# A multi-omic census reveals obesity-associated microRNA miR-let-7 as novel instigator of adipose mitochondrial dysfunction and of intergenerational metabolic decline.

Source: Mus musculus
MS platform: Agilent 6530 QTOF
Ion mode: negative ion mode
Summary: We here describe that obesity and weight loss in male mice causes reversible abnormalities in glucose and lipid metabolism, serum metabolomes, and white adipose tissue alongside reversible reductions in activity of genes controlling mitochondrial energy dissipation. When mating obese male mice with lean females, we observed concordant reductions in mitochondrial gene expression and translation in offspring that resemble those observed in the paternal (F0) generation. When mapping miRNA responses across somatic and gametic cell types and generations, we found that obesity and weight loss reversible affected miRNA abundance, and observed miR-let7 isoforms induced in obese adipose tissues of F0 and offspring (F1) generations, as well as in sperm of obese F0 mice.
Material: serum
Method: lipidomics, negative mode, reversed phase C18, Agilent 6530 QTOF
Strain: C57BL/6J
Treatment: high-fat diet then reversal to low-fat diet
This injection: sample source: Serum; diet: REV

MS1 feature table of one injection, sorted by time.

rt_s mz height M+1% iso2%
500 397.224 1.3e3 - -
501 530.999 1.7e3 - -
501 297.080 1.4e3 - -
501 146.970 1.2e3 - -
501 850.677 1.1e3 45 -
502 736.680 3.5e3 56 -
502 279.231 2.8e3 - -
502 401.131 1.2e3 - -
502 375.180 1.1e3 - -
503 220.997 1.7e3 - -
503 520.965 1.3e3 - -
503 672.600 1.2e3 - -
504 277.182 1.9e3 - -
504 253.028 1.6e3 - -
505 197.048 1.9e3 - -
505 203.022 1.7e3 - -
505 746.641 1.5e3 - -
505 682.635 1.5e3 - -
505 223.139 2.4e3 - -
505 824.658 1.3e3 - -
506 680.647 2.2e3 - -
506 269.091 1.6e3 - -
506 288.009 1.3e3 - -
506 794.651 1.1e3 - -
507 335.033 1.8e3 - -
507 678.634 1.6e3 46 -
507 179.058 1.5e3 - -
507 716.632 1.4e3 - -
507 449.004 1.6e3 - -
507 375.174 1.3e3 - -
508 397.225 1.1e3 - -
508 766.688 1.3e3 60 -
508 142.115 1.1e3 - -
509 785.012 1.4e3 - -
509 240.977 1.2e3 - -
509 826.993 1.1e3 - -
509 740.673 3.3e3 46 -
509 687.001 1.2e3 - -
509 770.672 1.1e3 - -
510 113.070 2.5e3 - -
510 179.055 1.5e3 - -
510 447.030 1.3e3 - -
511 220.995 1.7e3 - -
511 724.646 1.2e3 - -
511 202.032 1.1e3 - -
511 220.998 1.7e3 - -
512 686.987 1.2e3 - -
513 688.609 1.8e3 - -
513 366.997 1.4e3 - -
513 335.034 1.5e3 - -
514 291.196 2.0e3 - -
514 195.087 1.2e3 - -
514 297.080 1.6e3 - -
514 253.028 1.6e3 - -
515 219.004 1.6e3 - -
515 684.976 1.3e3 - -
515 478.988 1.2e3 - -
516 223.139 2.6e3 - -
516 448.999 1.9e3 - -
516 101.000 1.8e3 - -
516 160.058 1.3e3 - -
516 341.112 2.0e3 - -
517 423.135 1.2e3 - -
517 192.959 1.2e3 - -
517 375.176 1.1e3 - -
518 269.092 1.4e3 - -
518 680.642 1.3e3 - -
518 482.149 1.6e3 - -
518 288.011 1.5e3 - -
519 337.226 1.3e3 - -
519 238.997 1.2e3 - -
519 195.083 1.2e3 - -
520 358.996 2.2e3 - -
520 203.027 1.6e3 - -
520 1040.807 1.5e3 70 -
520 499.032 1.1e3 - -
520 280.978 2.2e3 - -
520 101.004 1.9e3 - -
520 203.025 1.5e3 - -
521 321.001 2.1e3 - -
521 365.030 1.4e3 - -
521 353.201 1.8e3 - -
521 197.050 1.7e3 - -
521 159.076 1.6e3 - -
522 422.130 2.7e3 - -
522 1016.805 1.3e3 78 61
522 227.199 1.2e3 - -
522 341.109 2.3e3 - -
522 150.997 1.4e3 - -
522 233.028 1.3e3 - -
522 226.978 1.1e3 - -
523 698.620 1.7e3 44 -
523 489.281 1.4e3 - -
523 299.141 1.4e3 - -
523 687.617 1.2e3 - -
523 356.965 1.1e3 - -
523 223.139 2.6e3 - -
523 155.000 2.4e3 - -
523 725.675 2.3e3 - -
523 335.033 1.8e3 - -
